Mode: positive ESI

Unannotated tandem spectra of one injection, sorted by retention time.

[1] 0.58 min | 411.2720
strong (>30%): 124.1039 130.0911 154.1270 217.1627 314.2183
medium (5-30%): 115.0924 123.0945 136.1030 137.1086 139.1219 146.0672 146.0911 149.0725 153.1454 155.1310 162.1126 163.1274 170.0909 170.9949 180.1060 199.1507 203.1329 214.1389 218.1654 244.1358 263.1589 296.2076 315.2216

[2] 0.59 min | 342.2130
strong (>30%): 70.0697 84.0821 96.0849 98.0642 110.0749 114.0976 124.1082 130.0931 137.1113 154.1263
medium (5-30%): 79.0599 93.0707 94.0701 100.0827 107.0679 110.1022 112.0881 115.0998 123.0761 127.0938 129.1085 132.0863 135.1024 136.0789 151.1295 153.1435 155.0844 201.1294

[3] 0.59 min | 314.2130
strong (>30%): 70.0697 84.0839 130.0899
medium (5-30%): 69.0751 86.1022 94.0691 109.0804 110.0779 111.1110 112.1160 112.9078 139.0922 140.1141 141.1050 142.1257 151.1273 153.1441 154.1237 156.0855 156.1452 157.1135 167.0634 172.1009 179.0392 192.1034 209.8844 210.8752 212.8929

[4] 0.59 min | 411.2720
strong (>30%): 70.0675 84.0841 130.0937 154.1277 217.1628
medium (5-30%): 84.0496 86.0976 89.0467 98.0636 110.0755 111.0497 114.0965 116.9853 124.1042 137.1144 139.0856 155.1315 163.1275 183.1558 184.0784 199.1518 235.1157 240.1777 246.1162 254.1657 270.1410 296.1958 314.2195

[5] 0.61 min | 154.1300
strong (>30%): 82.0714 96.0851 110.0769
medium (5-30%): 69.0614 70.0712 77.0460 81.0478 81.0589 82.0544 83.0632 83.0753 84.0819 85.0911 86.0873 86.1059 91.0564 92.0562 93.0572 94.0684 95.0647 95.0748 97.0905 100.0818 106.0727 108.0855 109.0859 123.0949 137.1084

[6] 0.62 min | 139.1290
strong (>30%): 123.0966
medium (5-30%): 93.0511 94.0703 96.0841 107.0766 108.0874 109.0805 115.0598 124.0917 124.0966 124.1065
weak (<5%): 82.0667 95.0790 110.1014

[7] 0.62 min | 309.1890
strong (>30%): 84.0854 124.1065 125.1084 139.1290
medium (5-30%): 95.0614 95.0782 96.0820 103.0588 108.0456 108.0885 109.0815 115.0605 122.1019 123.0966 124.0628 130.0687 134.1043 136.1100 137.1174 138.1337 140.1253 152.1465 154.1261 163.1293 165.1069 194.1357 195.1605 247.1880

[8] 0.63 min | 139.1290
strong (>30%): 93.0496 123.0964
medium (5-30%): 80.0535 82.0693 94.0703 95.0638 108.0844 109.0819 124.1042
weak (<5%): 121.0448

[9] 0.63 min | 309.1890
strong (>30%): 111.0987 124.1038 125.1054
medium (5-30%): 84.0859 95.0646 96.0846 110.0611 110.0773 110.0850 111.0609 115.0593 125.0834 137.1095 139.1272 140.1082 140.1322 147.0983 149.1121 151.1346 160.0976 162.0747 163.0917 163.1309 176.0714 183.0760 193.1016 194.1268 281.1933

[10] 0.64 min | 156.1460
strong (>30%): 130.0705
medium (5-30%): 89.0398 103.0603 115.0587 126.0491 128.0524 129.0661 141.0758 142.0683 143.0751 143.0854
weak (<5%): 105.0742 128.0645

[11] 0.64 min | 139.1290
strong (>30%): 123.0961
medium (5-30%): 65.0398 79.0578 89.0440 93.0497 94.0698 95.0741 108.0851 109.0807 114.0531 115.0585 124.1045
weak (<5%): 80.0543 96.0838 106.0715 122.1000 124.0795

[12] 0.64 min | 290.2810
strong (>30%): 88.0797 242.2554
medium (5-30%): 74.0647 89.0854 118.0900 124.1053 135.0966 137.1136 150.1189 243.2595
weak (<5%): 84.0853 130.0696 146.0609 151.1340
